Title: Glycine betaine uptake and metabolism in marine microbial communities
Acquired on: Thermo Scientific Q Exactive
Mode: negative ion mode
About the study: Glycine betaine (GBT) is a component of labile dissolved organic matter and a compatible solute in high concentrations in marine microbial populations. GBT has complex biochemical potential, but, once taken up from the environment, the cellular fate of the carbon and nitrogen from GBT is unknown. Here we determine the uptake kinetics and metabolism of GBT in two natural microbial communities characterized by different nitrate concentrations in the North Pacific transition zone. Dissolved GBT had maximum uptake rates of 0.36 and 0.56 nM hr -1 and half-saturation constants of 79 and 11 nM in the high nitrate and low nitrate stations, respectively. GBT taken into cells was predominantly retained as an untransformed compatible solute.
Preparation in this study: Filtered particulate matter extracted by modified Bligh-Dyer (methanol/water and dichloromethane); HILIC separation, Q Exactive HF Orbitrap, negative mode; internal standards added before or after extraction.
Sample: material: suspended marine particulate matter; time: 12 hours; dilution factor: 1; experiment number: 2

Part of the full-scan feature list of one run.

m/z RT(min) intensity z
625.2746 1.97 1.8e5 -
253.1448 1.99 4.3e5 -
157.0116 1.99 8.5e4 -
82.0398 2.00 7.8e5 -
138.0663 2.00 2.4e5 -
537.2232 2.00 1.9e5 -
108.0556 2.00 1.7e5 -
61.0021 2.02 7.3e5 -
92.0242 2.02 6.4e5 -
177.0775 2.02 2.5e5 -
121.0397 2.02 1.8e5 -
581.2495 2.02 1.7e5 -
211.1336 2.02 1.6e5 -
80.0105 2.02 1.4e5 -
169.0863 2.02 1.1e5 -
133.0510 2.03 8.3e5 -
130.0401 2.03 8.3e5 -
105.0447 2.03 7.7e5 -
157.0512 2.03 7.7e5 -
171.0669 2.03 7.2e5 -
60.8697 2.03 6.9e5 -
159.0668 2.03 5.7e5 -
163.0617 2.03 5.5e5 -
186.0780 2.03 5.2e5 -
134.0350 2.03 4.7e5 -
147.0667 2.03 4.6e5 -
198.0780 2.03 4.4e5 -
146.0715 2.03 3.9e5 -
213.0888 2.03 3.7e5 -
144.0558 2.03 3.7e5 -
162.0665 2.03 3.6e5 -
122.0349 2.03 3.5e5 -
189.0777 2.03 3.4e5 -
93.0082 2.03 3.2e5 -
172.0622 2.03 2.5e5 -
183.0669 2.03 2.4e5 -
162.0777 2.03 2.4e5 -
239.1054 2.03 2.3e5 -
135.0666 2.03 2.3e5 -
185.0824 2.03 2.2e5 -
190.0729 2.03 2.1e5 -
149.0459 2.03 1.9e5 -
210.0783 2.03 1.9e5 -
213.1494 2.03 1.8e5 -
205.1232 2.03 1.6e5 -
111.0189 2.03 1.3e5 -
165.0777 2.03 1.2e5 -
493.1965 2.05 3.7e5 -
207.1386 2.05 1.3e5 -
117.0184 2.05 1.0e5 -
221.0816 2.06 2.3e5 -
152.0167 2.06 2.1e5 -
364.0327 2.06 2.0e5 -
264.0373 2.06 1.0e5 -
191.1073 2.08 3.4e5 -
237.9801 2.08 1.4e5 -
155.1068 2.08 1.1e5 -
122.9665 2.10 1.7e5 -
80.9156 2.10 1.2e5 -
449.1703 2.11 3.1e5 -
61.0269 2.11 3.1e5 -
96.9589 2.13 1.8e5 -
227.1286 2.13 1.6e5 -
123.9010 2.13 1.0e5 -
124.0215 2.14 1.8e5 -
199.1335 2.14 1.6e5 -
149.0455 2.14 1.2e5 -
112.9845 2.16 5.4e5 -
405.1440 2.16 3.4e5 -
325.1842 2.16 1.2e5 -
295.2280 2.17 2.4e5 -
95.9790 2.17 1.0e5 -
100.0029 2.17 8.3e4 -
205.1230 2.19 8.1e5 -
163.0756 2.19 2.1e5 -
213.0224 2.19 1.9e5 -
141.0911 2.19 1.8e5 -
311.1691 2.19 1.5e5 -
183.1021 2.19 1.4e5 -
312.1279 2.20 4.6e5 -
183.0115 2.20 2.4e5 -
105.0446 2.22 8.2e5 -
148.0507 2.22 8.0e5 -
110.0348 2.22 7.9e5 -
120.0556 2.22 7.8e5 -
111.0553 2.22 7.6e5 -
171.0669 2.22 7.4e5 -
186.0780 2.22 7.3e5 -
163.0617 2.22 7.2e5 -
134.0349 2.22 7.2e5 -
123.0554 2.22 6.9e5 -
133.0510 2.22 6.7e5 -
157.0512 2.22 6.7e5 -
130.0400 2.22 6.7e5 -
159.0668 2.22 6.2e5 -
138.0663 2.22 6.2e5 -
118.0400 2.22 6.1e5 -
150.0664 2.22 5.8e5 -
99.0189 2.22 5.4e5 -
147.0667 2.22 5.1e5 -
223.1338 2.22 5.0e5 -
124.0506 2.22 4.7e5 -
177.0774 2.22 3.9e5 -
175.0619 2.22 3.9e5 -
173.0826 2.22 3.7e5 -
114.0185 2.22 3.7e5 -
207.0659 2.22 3.5e5 -
97.0396 2.22 3.4e5 -
144.0558 2.22 3.3e5 -
228.0904 2.22 3.0e5 -
125.0346 2.22 2.5e5 -
146.0715 2.22 2.5e5 -
119.0604 2.22 2.1e5 -
188.5975 2.22 2.0e5 -
121.0397 2.22 2.0e5 -
135.0667 2.22 1.7e5 -
87.0188 2.22 1.4e5 -
155.0706 2.22 1.3e5 -
128.0091 2.22 1.2e5 -
87.0076 2.22 1.2e5 -
88.0392 2.22 1.0e5 -
215.1650 2.23 2.9e5 -
361.1179 2.23 2.7e5 -
377.2007 2.23 2.2e5 -
63.9995 2.23 1.6e5 -
60.9563 2.25 2.9e5 -
189.1128 2.25 1.1e5 -
196.0974 2.27 7.6e5 -
151.0391 2.27 2.3e5 -
187.0972 2.27 2.1e5 -
168.1023 2.27 1.7e5 -
185.1177 2.28 5.3e5 -
61.0272 2.28 3.7e5 -
92.0494 2.28 1.3e5 -
60.9567 2.30 3.4e5 -
61.0358 2.30 2.9e5 -
199.0970 2.30 1.2e5 -
227.2015 2.31 1.6e5 -
115.0390 2.31 1.2e5 -
346.0391 2.32 5.5e5 -
137.0234 2.32 2.6e5 -
61.0040 2.32 2.5e5 -
515.2163 2.32 1.9e5 -
239.1401 2.32 1.4e5 -
493.2350 2.34 4.6e5 -
268.0958 2.34 4.3e5 -
186.0589 2.34 2.7e5 -
139.0060 2.34 1.8e5 -
228.0860 2.34 1.8e5 -
171.0114 2.35 6.0e5 -
179.0343 2.35 2.1e5 -
166.9779 2.35 2.1e5 -
413.2398 2.35 2.0e5 -
180.0331 2.35 1.8e5 -
329.2340 2.35 1.5e5 -
118.0400 2.37 5.0e5 -
317.0912 2.37 3.1e5 -
347.0412 2.37 1.1e5 -
60.9823 2.38 8.3e5 -
173.1176 2.38 3.1e5 -
129.0547 2.38 2.6e5 -
201.1492 2.38 2.3e5 -
214.0803 2.38 1.6e5 -
205.1077 2.38 1.3e5 -
369.2133 2.40 3.3e5 -
61.0104 2.40 1.3e5 -
123.9010 2.40 1.2e5 -
127.0755 2.40 1.0e5 -
60.8697 2.41 7.7e5 -
138.0187 2.41 3.1e5 -
242.1764 2.41 2.6e5 -
223.0972 2.41 1.7e5 -
135.0441 2.41 1.4e5 -
339.9044 2.43 4.2e5 -
193.0502 2.43 3.0e5 -
191.0313 2.44 3.8e5 -
249.9703 2.44 2.9e5 -
383.0961 2.44 2.7e5 -
148.0697 2.44 1.6e5 -
102.0549 2.44 9.6e4 -
325.1869 2.46 4.2e5 -
197.9684 2.46 3.3e5 -
171.1020 2.47 7.8e5 -
149.0599 2.47 5.1e5 -
169.0660 2.47 1.8e5 -
246.1496 2.47 1.6e5 -
88.0028 2.47 1.4e5 -
60.9785 2.49 2.5e5 -
281.1608 2.50 4.5e5 -
174.0802 2.50 3.1e5 -
193.0865 2.50 1.5e5 -
154.0866 2.52 2.9e5 -
218.0465 2.52 1.7e5 -
90.9702 2.52 1.2e5 -
99.9246 2.54 1.6e5 -
87.0076 2.54 1.3e5 -
267.1968 2.54 1.3e5 -
183.1020 2.55 4.1e5 -
151.0392 2.55 2.3e5 -
197.0611 2.55 1.6e5 -
